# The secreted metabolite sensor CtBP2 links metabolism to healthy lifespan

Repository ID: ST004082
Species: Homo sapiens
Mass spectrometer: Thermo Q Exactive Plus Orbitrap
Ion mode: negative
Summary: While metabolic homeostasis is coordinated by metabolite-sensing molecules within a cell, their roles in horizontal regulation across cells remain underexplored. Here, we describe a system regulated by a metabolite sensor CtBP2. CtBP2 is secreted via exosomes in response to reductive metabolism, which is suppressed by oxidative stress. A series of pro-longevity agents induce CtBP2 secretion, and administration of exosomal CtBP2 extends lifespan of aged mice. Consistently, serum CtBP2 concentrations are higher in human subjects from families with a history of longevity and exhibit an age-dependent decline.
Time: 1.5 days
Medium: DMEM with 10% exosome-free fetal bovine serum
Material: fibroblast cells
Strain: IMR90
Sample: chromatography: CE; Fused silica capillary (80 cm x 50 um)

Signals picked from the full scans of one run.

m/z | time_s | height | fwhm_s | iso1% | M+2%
96.970 | 96 | 5.5e5 | 3 | - | -
78.959 | 96 | 3.6e5 | 4 | - | -
96.970 | 97 | 6.1e5 | 4 | - | -
78.959 | 100 | 4.2e5 | 2 | 0 | -
78.959 | 101 | 4.2e5 | 3 | 0 | -
96.970 | 104 | 6.6e5 | 5 | - | -
96.970 | 106 | 7.1e5 | 2 | - | -
78.959 | 106 | 4.6e5 | 7 | - | -
96.970 | 107 | 7.1e5 | 2 | - | -
78.959 | 108 | 4.8e5 | 2 | - | -
78.959 | 110 | 4.5e5 | 3 | - | -
78.959 | 112 | 4.9e5 | 6 | - | -
96.970 | 114 | 7.5e5 | 9 | - | -
680.036 | 117 | 4.2e5 | 47 | - | -
78.959 | 119 | 4.5e5 | 4 | - | -
96.970 | 120 | 7.1e5 | 8 | - | -
96.970 | 123 | 8.1e5 | 8 | - | -
78.959 | 123 | 5.1e5 | 6 | - | -
78.959 | 127 | 4.9e5 | 5 | - | -
78.959 | 129 | 4.9e5 | 2 | - | -
78.959 | 130 | 5.0e5 | 2 | - | -
96.970 | 130 | 7.9e5 | 6 | - | -
78.959 | 132 | 4.8e5 | 2 | - | -
96.970 | 135 | 7.6e5 | 3 | - | -
78.959 | 136 | 5.3e5 | 6 | - | -
96.970 | 136 | 8.0e5 | 3 | - | -
450.922 | 140 | 1.2e6 | 2 | 11 | 41
352.945 | 140 | 1.2e6 | 2 | 9 | 33
254.968 | 140 | 8.6e5 | 2 | 7 | 23
548.899 | 140 | 8.2e5 | 2 | 13 | 49
646.876 | 140 | 6.3e5 | 2 | 16 | 69
158.989 | 140 | 6.1e5 | 2 | 5 | -
96.970 | 143 | 5.6e5 | 3 | - | -
78.959 | 144 | 4.2e5 | 2 | - | -
96.970 | 145 | 7.1e5 | 3 | 0 | -
96.970 | 146 | 6.8e5 | 2 | 0 | -
96.969 | 147 | 6.9e5 | 2 | - | -
78.959 | 150 | 4.8e5 | 6 | - | -
96.970 | 151 | 7.3e5 | 6 | - | -
78.959 | 151 | 4.7e5 | 3 | - | -
96.970 | 157 | 7.5e5 | 7 | - | -
78.959 | 157 | 5.1e5 | 7 | - | -
78.959 | 159 | 4.8e5 | 2 | - | -
96.970 | 161 | 7.6e5 | 6 | - | -
78.959 | 161 | 4.9e5 | 5 | - | -
141.017 | 164 | 2.6e6 | 2 | - | -
96.970 | 166 | 6.4e5 | 2 | - | -
78.959 | 169 | 4.8e5 | 3 | - | -
96.970 | 169 | 6.9e5 | 3 | 0 | -
96.970 | 171 | 7.1e5 | 2 | - | -
96.970 | 172 | 7.7e5 | 4 | - | -
96.970 | 174 | 7.4e5 | 3 | - | -
78.959 | 177 | 5.2e5 | 9 | - | -
96.970 | 177 | 7.8e5 | 5 | - | -
78.959 | 178 | 4.7e5 | 3 | - | -
78.959 | 179 | 4.7e5 | 2 | - | -
78.959 | 180 | 4.7e5 | 5 | - | -
96.970 | 182 | 7.3e5 | 6 | - | -
78.959 | 182 | 4.5e5 | 2 | - | -
78.959 | 184 | 4.5e5 | 2 | - | -
96.970 | 184 | 5.9e5 | 3 | - | -
201.025 | 186 | 6.0e5 | 8 | 13 | 14
78.959 | 190 | 4.6e5 | 7 | - | -
96.970 | 191 | 6.8e5 | 3 | - | -
78.959 | 192 | 4.4e5 | 2 | - | -
78.959 | 193 | 4.6e5 | 2 | - | -
96.970 | 195 | 7.2e5 | 3 | - | -
96.970 | 196 | 6.9e5 | 3 | - | -
96.970 | 198 | 7.5e5 | 3 | - | -
78.959 | 198 | 5.1e5 | 10 | - | -
96.970 | 202 | 7.7e5 | 6 | - | -
96.970 | 203 | 7.2e5 | 2 | - | -
96.970 | 205 | 7.5e5 | 2 | - | -
96.970 | 206 | 7.2e5 | 3 | - | -
96.970 | 207 | 7.6e5 | 4 | - | -
96.970 | 210 | 6.9e5 | 3 | 0 | -
78.959 | 210 | 5.4e5 | 2 | 0 | -
96.970 | 211 | 8.2e5 | 6 | 0 | -
78.959 | 214 | 5.0e5 | 2 | - | -
78.959 | 216 | 5.1e5 | 4 | - | -
78.959 | 216 | 4.7e5 | 2 | - | -
96.970 | 217 | 7.9e5 | 5 | - | -
78.959 | 218 | 4.9e5 | 2 | - | -
78.959 | 222 | 5.0e5 | 5 | - | -
96.970 | 224 | 7.5e5 | 3 | - | -
96.970 | 225 | 7.8e5 | 2 | - | -
78.959 | 226 | 5.3e5 | 6 | - | -
96.970 | 226 | 8.1e5 | 3 | - | -
78.959 | 228 | 5.0e5 | 3 | - | -
78.959 | 231 | 4.9e5 | 2 | - | -
96.970 | 232 | 8.0e5 | 6 | - | -
78.959 | 232 | 5.1e5 | 3 | - | -
78.959 | 234 | 5.0e5 | 2 | - | -
78.959 | 237 | 4.9e5 | 4 | - | -
323.146 | 238 | 6.1e5 | 2 | 13 | 1
78.959 | 239 | 5.1e5 | 7 | - | -
96.970 | 240 | 8.1e5 | 2 | - | -
78.959 | 243 | 5.5e5 | 7 | - | -
485.199 | 246 | 5.8e5 | 2 | 21 | 3
78.959 | 248 | 4.9e5 | 2 | 0 | 1
